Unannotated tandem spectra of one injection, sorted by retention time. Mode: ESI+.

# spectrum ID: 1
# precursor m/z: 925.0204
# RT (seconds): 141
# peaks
789.9977 76; 922.0110 1000; 923.0145 247
END

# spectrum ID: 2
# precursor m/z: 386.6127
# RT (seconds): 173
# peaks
127.0316 49; 128.0361 60; 154.9817 45; 178.1187 106; 179.1194 48; 205.1304 1000;
206.1307 94; 230.0963 69
END

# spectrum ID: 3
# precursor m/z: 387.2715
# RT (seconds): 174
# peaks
136.9727 44; 178.1196 122; 196.1299 46; 205.1301 1000; 206.1335 140
END

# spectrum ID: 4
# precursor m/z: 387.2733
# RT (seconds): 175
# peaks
136.9738 96; 172.9961 96; 178.1200 94; 205.1298 1000; 206.1315 127; 223.1392 67;
229.0851 152; 230.0957 107; 233.0055 115; 326.9828 63
END

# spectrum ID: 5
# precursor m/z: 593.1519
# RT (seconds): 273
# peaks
489.1512 96; 517.1528 105; 518.1613 84; 519.1712 152; 530.1542 73; 545.1437 212;
546.1574 1000; 547.1602 769; 548.1635 154; 593.1525 231
END

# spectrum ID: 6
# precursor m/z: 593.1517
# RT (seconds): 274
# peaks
517.1528 196; 518.1592 156; 529.1556 145; 530.1513 67; 545.1480 169; 546.1560 1000;
547.1589 591; 548.1597 81; 549.1217 67; 593.1536 269
END

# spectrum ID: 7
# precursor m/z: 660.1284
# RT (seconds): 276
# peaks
320.0732 509; 328.0407 1000; 329.0398 224; 342.0542 129; 343.0640 342; 344.0694 163;
546.1570 556; 547.1638 282; 593.1525 232; 594.1537 227
END

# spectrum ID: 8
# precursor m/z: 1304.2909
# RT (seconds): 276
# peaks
320.0696 185; 328.0394 691; 329.0473 125; 342.0571 231; 343.0637 1000; 344.0637 336;
362.0778 111; 546.1625 138; 663.1327 418; 664.1384 136
END

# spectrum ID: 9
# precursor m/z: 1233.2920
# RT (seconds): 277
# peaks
320.0724 95; 489.1305 90; 546.1570 1000; 547.1572 419; 548.1733 120; 550.1348 69;
593.1513 320; 594.1536 228; 595.1530 103; 596.1503 95
END

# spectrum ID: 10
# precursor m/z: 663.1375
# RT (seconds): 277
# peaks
320.0715 386; 321.0748 81; 328.0400 1000; 329.0419 324; 330.0365 96; 342.0543 199;
343.0616 655; 344.0646 143; 631.1004 80; 663.1345 190
END

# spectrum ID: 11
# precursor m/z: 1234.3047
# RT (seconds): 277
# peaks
343.0522 71; 545.1491 77; 546.1575 1000; 546.6450 71; 547.1600 562; 548.1598 77;
593.1503 654; 594.0662 71; 594.1528 305; 595.1552 98
END

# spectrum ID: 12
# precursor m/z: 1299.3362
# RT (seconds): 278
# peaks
320.0754 377; 328.0380 468; 342.0544 271; 343.0627 1000; 344.0668 291; 546.1578 316;
547.1619 181; 593.1522 496; 594.1587 122; 663.1349 259
END

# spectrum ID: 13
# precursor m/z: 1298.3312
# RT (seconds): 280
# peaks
320.0735 650; 328.0381 1000; 329.0429 191; 342.0524 408; 343.0624 948; 546.1572 413;
547.1587 298; 593.1454 630; 594.1548 305; 663.1366 547
END

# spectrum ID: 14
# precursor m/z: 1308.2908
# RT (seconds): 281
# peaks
328.0393 778; 329.0400 229; 330.0386 86; 342.0559 273; 343.0622 1000; 344.0663 313;
346.0546 83; 663.1409 334; 664.1422 232; 1304.2910 89
END

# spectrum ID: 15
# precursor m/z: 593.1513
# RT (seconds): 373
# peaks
517.1589 71; 518.1610 226; 519.1545 123; 529.1534 132; 545.1479 277; 546.1559 1000;
547.1619 489; 548.1658 249; 551.1448 105; 593.1484 269
END

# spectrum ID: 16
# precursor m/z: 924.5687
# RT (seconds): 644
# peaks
537.2236 283; 538.2277 207; 581.2020 106; 613.2382 160; 645.2626 136; 646.2659 225;
921.9183 125; 922.0096 1000; 923.0162 300; 924.5720 158
END

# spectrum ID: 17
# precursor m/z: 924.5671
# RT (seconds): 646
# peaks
537.2228 409; 538.2286 245; 613.2421 281; 614.2314 104; 622.2993 80; 645.2708 220;
646.2733 166; 922.0080 1000; 923.0151 281; 924.5544 130
END

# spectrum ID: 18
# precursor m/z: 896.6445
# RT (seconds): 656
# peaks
145.0814 54; 203.1260 75; 531.2396 71; 563.2662 98; 590.2422 78; 591.2587 1000;
622.2222 55; 622.2745 109; 623.2872 302; 869.5579 166
END

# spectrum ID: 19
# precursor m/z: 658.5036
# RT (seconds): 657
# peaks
161.0580 200; 179.0693 238; 207.0628 253; 225.0746 1000; 243.0845 175; 355.2111 198;
467.3351 329; 601.4440 196; 656.4922 177; 658.4990 342
END

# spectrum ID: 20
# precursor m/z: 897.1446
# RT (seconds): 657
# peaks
175.1300 68; 203.1259 86; 261.1671 70; 531.2391 109; 559.2307 179; 591.2606 1000;
622.2805 123; 623.2830 381; 624.2913 77; 869.5677 78
END

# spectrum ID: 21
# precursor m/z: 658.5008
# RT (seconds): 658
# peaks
161.0583 244; 179.0699 327; 207.0642 272; 225.0757 1000; 355.2087 241; 489.3155 240;
546.3763 194; 601.4463 186; 656.4880 272; 658.5007 303
END

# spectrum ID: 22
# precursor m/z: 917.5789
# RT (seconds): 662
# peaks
503.2420 135; 552.2687 157; 565.2453 397; 566.2505 182; 579.2581 657; 580.2651 298;
607.2529 241; 639.2805 446; 640.2824 199; 917.5769 1000
END

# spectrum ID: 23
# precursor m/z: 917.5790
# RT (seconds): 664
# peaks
552.2720 282; 565.2438 413; 566.2476 258; 579.2584 741; 580.2629 469; 606.2478 232;
607.2520 457; 639.2811 653; 640.2843 246; 917.5793 1000
END

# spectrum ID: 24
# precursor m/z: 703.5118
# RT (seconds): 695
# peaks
99.0815 67; 181.0497 83; 190.1274 63; 196.9620 69; 197.0626 67; 479.2633 177;
480.2625 105; 591.3848 738; 592.3923 165; 703.5095 1000
END

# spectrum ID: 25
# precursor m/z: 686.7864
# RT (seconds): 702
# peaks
203.1274 409; 233.1708 788; 244.1733 545; 327.6896 742; 417.2381 424; 559.8713 530;
683.7967 576; 684.4695 1000; 684.6277 424; 684.8022 500
END

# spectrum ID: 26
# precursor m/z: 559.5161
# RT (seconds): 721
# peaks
559.3777 62; 559.5154 1000
END

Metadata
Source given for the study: Alcyonacea
Acquired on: maXis 4G
Preparation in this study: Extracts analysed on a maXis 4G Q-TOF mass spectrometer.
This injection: method: maXis 4G, LC-MS/MS
Data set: SIO coral
